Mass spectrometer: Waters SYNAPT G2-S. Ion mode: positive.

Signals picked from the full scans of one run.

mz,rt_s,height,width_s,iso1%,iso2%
147.113,633,5.3e2,7,-,-
170.081,633,4.5e2,14,-,-
241.271,633,3.9e2,18,-,-
611.190,633,3.3e2,7,-,-
188.175,634,1.2e3,12,-,-
659.228,634,4.4e2,32,-,-
724.328,634,3.9e2,6,-,-
210.112,635,4.5e2,40,-,-
246.135,635,3.8e2,13,-,-
171.149,636,5.9e2,16,-,-
240.232,637,6.1e2,21,-,-
469.143,637,5.1e2,6,-,-
253.154,637,3.6e2,12,-,-
255.105,637,3.2e2,10,-,-
125.026,638,5.1e2,17,-,-
206.045,639,6.7e2,20,-,-
831.298,639,3.9e2,7,-,-
643.252,639,3.5e2,7,-,-
612.646,640,9.7e2,4,-,-
373.242,641,7.2e2,12,-,-
316.906,641,6.1e2,29,-,-
150.112,641,4.2e2,14,-,-
187.126,642,3.5e2,10,-,-
835.236,643,8.6e2,83,-,-
138.055,643,5.8e2,13,-,-
326.381,643,3.2e2,8,-,-
762.213,644,5.2e2,18,-,-
164.092,644,4.8e2,18,-,-
745.264,645,6.0e2,12,-,-
158.951,648,4.5e2,13,-,-
645.620,649,9.0e2,4,75,-
399.150,649,7.6e2,5,-,-
381.145,649,3.7e2,14,-,-
400.676,650,1.5e3,3,-,-
578.287,650,1.5e3,4,-,-
312.118,650,7.9e2,5,-,-
333.186,650,7.6e2,4,-,-
611.294,650,6.5e2,4,-,-
241.081,650,5.1e2,6,-,-
246.180,651,1.5e3,8,26,-
612.183,652,5.6e2,14,-,-
355.068,652,3.8e2,29,-,-
152.057,654,4.4e2,31,-,-
460.688,654,3.8e2,5,-,-
381.149,654,3.5e2,4,-,-
302.242,655,3.8e2,11,-,-
487.503,658,4.7e2,22,-,-
687.199,659,6.9e2,38,-,-
375.222,659,4.4e2,6,-,-
243.170,660,5.9e2,15,-,-
252.109,663,8.4e2,30,-,-
697.657,663,6.0e2,6,-,-
285.333,663,4.5e2,15,-,-
836.234,664,6.0e2,9,-,-
557.220,664,5.9e2,6,-,-
118.086,664,5.4e2,57,-,-
164.092,664,5.3e2,29,-,-
655.808,664,5.3e2,6,60,-
179.128,664,3.9e2,11,-,-
152.127,665,6.2e2,10,-,-
212.237,665,5.9e2,64,-,-
450.232,665,3.8e2,14,-,-
212.091,665,3.5e2,14,-,-
468.689,666,1.6e3,4,58,-
696.295,666,6.5e2,4,-,-
522.233,666,5.7e2,5,-,-
761.229,666,3.9e2,5,-,-
175.119,666,3.5e2,11,-,-
218.930,667,7.2e2,53,-,-
815.328,667,3.7e2,6,-,-
712.647,667,3.4e2,5,-,-
312.981,667,3.4e2,19,-,-
299.149,668,1.6e3,103,14,-
253.140,668,8.9e2,5,-,-
306.306,668,5.3e2,70,-,-
170.092,668,4.1e2,16,-,-
622.305,668,3.9e2,16,-,-
381.145,669,4.7e2,14,-,-
230.247,669,4.1e2,24,-,-
242.641,669,4.1e2,9,-,-
236.149,670,1.5e3,113,-,-
487.505,670,5.5e2,72,26,-
643.253,670,4.6e2,15,-,-
724.340,670,4.4e2,20,-,-
500.604,671,1.0e3,5,99,-
227.110,671,7.4e2,67,-,-
256.117,671,4.1e2,19,-,-
194.153,671,3.8e2,28,-,-
762.216,672,5.7e2,34,-,-
125.026,672,5.5e2,18,-,-
253.156,672,4.1e2,12,-,-
423.197,672,3.5e2,55,-,-
138.056,672,3.4e2,8,-,-
777.333,673,8.0e2,3,-,-
687.205,673,6.6e2,16,-,-
471.181,673,5.9e2,14,26,-
719.825,673,4.5e2,6,-,-
369.249,674,5.8e2,11,-,-
156.067,674,4.8e2,5,-,-
671.756,675,1.0e3,5,-,-
152.056,675,4.9e2,15,-,-
729.293,675,3.3e2,14,-,-
112.052,676,3.4e2,10,-,-
834.246,677,8.3e2,7,33,-
831.302,677,3.9e2,22,-,-
300.111,677,3.8e2,9,-,-
745.265,677,3.7e2,17,69,-
300.153,677,3.3e2,12,-,-
487.158,680,5.7e2,31,29,-
618.297,680,4.4e2,3,-,-
772.801,681,1.4e3,6,101,-
749.807,682,6.5e2,6,54,-
691.360,685,1.5e3,4,65,-
536.161,685,4.0e2,8,-,-
673.305,686,1.5e3,4,-,-
673.637,687,8.1e2,5,-,-
471.218,689,8.4e2,13,-,-
612.178,689,4.2e2,17,-,-
761.224,693,7.5e2,9,-,-
761.216,696,1.2e3,64,-,-
835.225,696,4.4e2,11,-,-
206.046,696,3.9e2,11,-,-
326.377,698,3.3e2,41,-,-
206.151,699,8.2e2,18,-,-
241.272,699,3.2e2,11,-,-
687.193,704,5.3e2,7,69,-
557.213,704,4.8e2,6,-,-
206.653,705,3.5e2,14,-,-
381.146,706,4.5e2,7,-,-
158.951,706,3.9e2,26,-,-
155.070,708,3.6e2,12,-,-
325.161,708,3.4e2,14,-,-
627.197,709,1.1e3,7,-,-
241.272,709,4.8e2,14,-,-
118.086,710,5.8e2,35,-,-
612.182,710,4.6e2,15,-,-
253.153,711,4.5e2,37,-,-
226.180,711,4.4e2,46,-,-
316.908,711,3.8e2,10,-,-
228.090,712,3.9e2,15,-,-
638.294,712,3.6e2,10,-,-
111.092,712,3.3e2,55,-,-
208.169,713,6.6e2,40,-,-
240.232,713,6.1e2,9,-,-
745.267,713,4.6e2,10,-,-
606.600,714,1.2e3,4,75,-
206.044,714,4.4e2,29,-,-
359.123,714,3.4e2,14,-,-
659.227,716,5.8e2,27,-,-
112.050,717,4.8e2,11,-,-
313.139,717,4.6e2,42,-,-
487.155,718,7.9e2,43,-,-
687.199,718,7.3e2,21,-,-
283.128,718,6.9e2,70,-,-
213.074,718,3.7e2,7,-,-
612.177,719,4.0e2,16,-,-
471.181,721,5.7e2,30,-,-
573.192,722,5.8e2,30,-,-
152.056,722,5.4e2,28,-,-
194.117,722,3.4e2,28,-,-
171.148,722,3.3e2,13,-,-
401.119,723,1.4e3,51,-,-
762.223,723,4.6e2,13,-,-
213.073,723,4.0e2,35,-,-
810.373,724,5.1e2,7,-,-
402.096,724,3.8e2,8,-,-
557.218,725,6.5e2,32,-,-
729.289,725,3.6e2,30,-,-
359.123,726,4.6e2,23,-,-
659.232,729,4.3e2,14,-,-
169.134,729,3.5e2,15,-,-
687.188,731,4.8e2,4,-,-
643.256,731,3.9e2,24,-,-
375.097,732,4.9e2,36,-,-
227.110,733,3.9e2,10,-,-
300.112,735,3.8e2,7,-,-
759.223,736,1.6e3,5,-,-
638.299,739,5.2e2,13,-,-
724.334,739,5.0e2,28,-,-
126.021,740,4.5e2,24,-,-
182.038,740,3.5e2,7,-,-
115.327,744,1.0e3,17,-,-
115.488,744,8.1e2,10,-,-
182.130,744,6.8e2,17,-,-
182.647,744,4.8e2,6,-,-
116.014,744,4.6e2,6,-,-
115.551,744,4.5e2,5,-,-
149.025,744,4.0e2,10,-,-
115.425,745,1.3e3,5,-,-
115.415,745,1.1e3,8,-,-
182.220,745,1.0e3,15,-,-
115.299,745,9.4e2,28,-,-
182.175,745,7.8e2,13,-,-
115.533,745,6.7e2,7,-,-
182.044,745,6.5e2,17,-,-
283.180,745,4.2e2,7,-,-
182.065,746,1.6e3,6,-,-
182.200,746,1.1e3,13,-,-
115.359,746,9.9e2,21,-,-
182.190,746,9.7e2,16,-,-
115.338,746,8.6e2,8,-,-
182.262,746,8.6e2,10,-,-
182.003,746,8.1e2,9,-,-
115.500,746,7.9e2,7,-,-
182.280,746,7.5e2,10,-,-
115.920,746,6.5e2,16,-,-
115.258,746,5.7e2,21,-,-
114.210,746,5.1e2,7,-,-
182.133,747,1.4e3,12,-,-
115.465,747,1.2e3,8,-,-
115.244,747,1.1e3,4,-,-
115.279,747,1.0e3,18,-,-
115.264,747,9.7e2,9,-,-
115.365,747,9.0e2,11,-,-
115.449,747,7.8e2,12,-,-
181.998,747,7.3e2,8,-,-
182.238,747,6.9e2,12,-,-
115.841,747,6.9e2,8,-,-
115.444,747,6.4e2,21,-,-
182.334,747,6.4e2,13,-,-
115.389,747,6.3e2,16,-,-
182.320,747,5.5e2,9,-,-
182.407,747,4.5e2,13,-,-
115.573,747,4.2e2,13,-,-
115.519,747,4.1e2,5,-,-
116.334,747,4.0e2,12,-,-
182.160,748,1.4e3,15,48,-
115.305,748,1.2e3,14,-,-
115.295,748,1.2e3,12,-,-
115.768,748,1.0e3,8,-,-
115.458,748,1.0e3,11,-,-
115.395,748,9.9e2,14,-,-
182.803,748,9.6e2,9,-,-
182.247,748,9.5e2,13,-,-
115.322,748,9.3e2,18,-,-
182.984,748,9.1e2,9,-,-
182.186,748,8.1e2,10,-,-
181.963,748,7.6e2,9,-,-
182.109,748,7.5e2,13,-,-
115.253,748,7.1e2,10,-,-
115.284,748,7.0e2,6,-,-
181.985,748,5.2e2,10,-,-
117.953,748,5.0e2,6,-,-
182.354,748,3.8e2,16,-,-
173.080,748,3.4e2,15,-,-
115.350,749,1.5e3,12,-,-
182.693,749,1.4e3,20,-,-
115.874,749,1.3e3,24,-,-
115.331,749,1.1e3,15,-,-
182.123,749,1.1e3,11,-,-
115.377,749,1.0e3,16,-,-
182.104,749,9.8e2,21,-,-
182.285,749,9.3e2,6,-,-
182.153,749,9.0e2,16,-,-
115.401,749,8.9e2,22,-,-
182.618,749,8.7e2,8,-,-
182.849,749,8.7e2,10,-,-
182.030,749,8.6e2,11,56,-
115.478,749,8.6e2,13,-,-
182.206,749,7.9e2,11,-,-
182.309,749,7.6e2,20,-,-
115.503,749,7.5e2,5,-,-
115.955,749,7.4e2,14,-,-
182.709,749,7.3e2,9,-,-
183.012,749,7.1e2,6,-,-
115.964,749,7.0e2,11,-,-
183.037,749,6.5e2,12,-,-
115.581,749,5.9e2,8,-,-
182.010,749,5.7e2,11,-,-
182.771,749,5.7e2,11,-,-
185.543,749,4.8e2,8,-,-
182.389,749,4.4e2,5,-,-
116.397,749,4.0e2,13,-,-
182.397,749,3.7e2,6,-,-
182.666,750,1.3e3,10,33,-
115.334,750,1.3e3,13,-,-
182.142,750,1.3e3,5,-,-
115.830,750,1.3e3,17,-,-
115.888,750,1.2e3,12,-,-
182.071,750,1.2e3,21,-,-
115.795,750,1.1e3,14,-,-
115.437,750,1.1e3,7,-,-
115.901,750,1.0e3,19,-,-
182.743,750,9.9e2,25,-,-
182.213,750,9.2e2,11,-,-
115.269,750,9.1e2,13,-,-
182.293,750,8.0e2,9,-,-
115.511,750,8.0e2,13,-,-
182.098,750,7.6e2,21,-,-
283.886,750,6.8e2,13,-,-
115.937,750,6.0e2,16,-,-
116.008,750,5.9e2,11,-,-
115.545,750,5.7e2,7,-,-
115.239,750,5.6e2,10,-,-
181.946,750,5.2e2,10,-,-
115.725,751,1.5e3,11,-,-
115.744,751,1.4e3,22,-,-
115.319,751,1.3e3,11,-,-
182.582,751,1.1e3,8,-,-
115.614,751,1.1e3,12,-,-
182.546,751,1.1e3,7,-,-
182.934,751,1.1e3,16,-,-
182.897,751,1.0e3,13,-,-
115.813,751,1.0e3,8,-,-
115.408,751,9.7e2,8,-,-
115.634,751,8.9e2,25,-,-
182.832,751,8.7e2,26,-,-
182.856,751,8.4e2,11,-,-
182.843,751,8.1e2,11,-,-
115.912,751,7.3e2,15,-,-
117.942,751,6.2e2,5,-,-
115.638,751,5.2e2,14,-,-
115.531,751,5.2e2,16,-,-
182.417,751,4.9e2,10,-,-
182.945,751,4.7e2,15,-,-
283.845,751,3.3e2,6,-,-
115.846,752,1.6e3,8,-,-
182.798,752,1.3e3,23,-,-
115.790,752,1.2e3,9,-,-
182.904,752,1.2e3,10,-,-
115.883,752,1.2e3,13,-,-
182.820,752,1.2e3,6,-,-
182.700,752,1.1e3,15,-,-
115.763,752,1.1e3,28,-,-
115.800,752,1.1e3,6,-,-
115.758,752,1.1e3,19,-,-
115.780,752,1.0e3,20,-,-
115.785,752,1.0e3,17,-,-
182.266,752,9.5e2,17,-,-
115.860,752,9.5e2,32,-,-
182.551,752,9.5e2,20,-,-
115.647,752,9.3e2,25,-,-
115.678,752,9.2e2,16,-,-
182.574,752,8.9e2,9,-,-
182.562,752,8.7e2,16,-,-
115.895,752,8.6e2,11,-,-
182.970,752,8.6e2,12,-,-
115.609,752,8.4e2,10,-,-
182.080,752,8.3e2,25,-,-
115.420,752,8.1e2,8,-,-
182.880,752,7.5e2,10,-,-
115.471,752,7.1e2,14,-,-
182.722,752,7.1e2,14,-,-
182.959,752,7.1e2,10,-,-
182.480,752,7.0e2,8,-,-
182.323,752,6.7e2,7,-,-
115.948,752,5.8e2,22,-,-
116.708,752,4.6e2,7,-,-
118.369,752,4.6e2,8,-,-
116.745,752,4.6e2,9,-,-
186.152,752,3.9e2,8,-,-
182.767,753,1.5e3,8,-,-
115.738,753,1.3e3,16,-,-
610.181,753,1.3e3,66,-,-
182.808,753,1.2e3,21,-,-
182.736,753,1.1e3,17,-,-
115.665,753,1.1e3,22,-,-
182.598,753,1.0e3,20,-,-
115.715,753,1.0e3,24,-,-
182.233,753,9.8e2,10,-,-
182.781,753,9.2e2,15,-,-
115.672,753,8.7e2,16,-,-
115.642,753,8.3e2,19,-,-
181.993,753,5.9e2,8,-,-
115.944,753,5.7e2,13,-,-
182.015,753,5.1e2,18,-,-
182.509,753,4.1e2,10,-,-
186.183,753,3.9e2,9,-,-
115.346,754,1.7e3,10,-,-
115.625,754,1.4e3,9,-,-
115.809,754,1.2e3,3,-,-
182.789,754,1.2e3,5,-,-
115.719,754,1.1e3,6,-,-
115.705,754,1.0e3,22,-,-
115.370,754,1.0e3,15,-,-
115.658,754,1.0e3,15,-,-
115.219,754,8.8e2,18,-,-
182.718,754,8.4e2,13,-,-
115.289,754,8.2e2,8,-,-
182.606,754,8.2e2,11,-,-
182.568,754,7.4e2,18,-,-
118.316,754,7.3e2,7,-,-
182.515,754,7.3e2,25,-,-
115.453,754,6.7e2,10,-,-
182.180,754,6.4e2,18,-,-
115.601,754,5.6e2,7,-,-
182.485,754,5.6e2,12,-,-
283.778,754,5.5e2,6,-,-
181.975,754,5.1e2,7,-,-
114.049,754,5.0e2,7,-,-
115.596,754,5.0e2,14,-,-
181.926,754,4.6e2,12,-,-
115.996,754,4.1e2,9,-,-
114.162,754,3.5e2,11,-,-
283.795,754,3.4e2,6,-,-
115.775,755,1.6e3,14,-,-
182.681,755,1.5e3,14,-,-
115.691,755,1.4e3,10,-,-
115.836,755,1.4e3,10,-,-
182.654,755,1.3e3,18,-,-
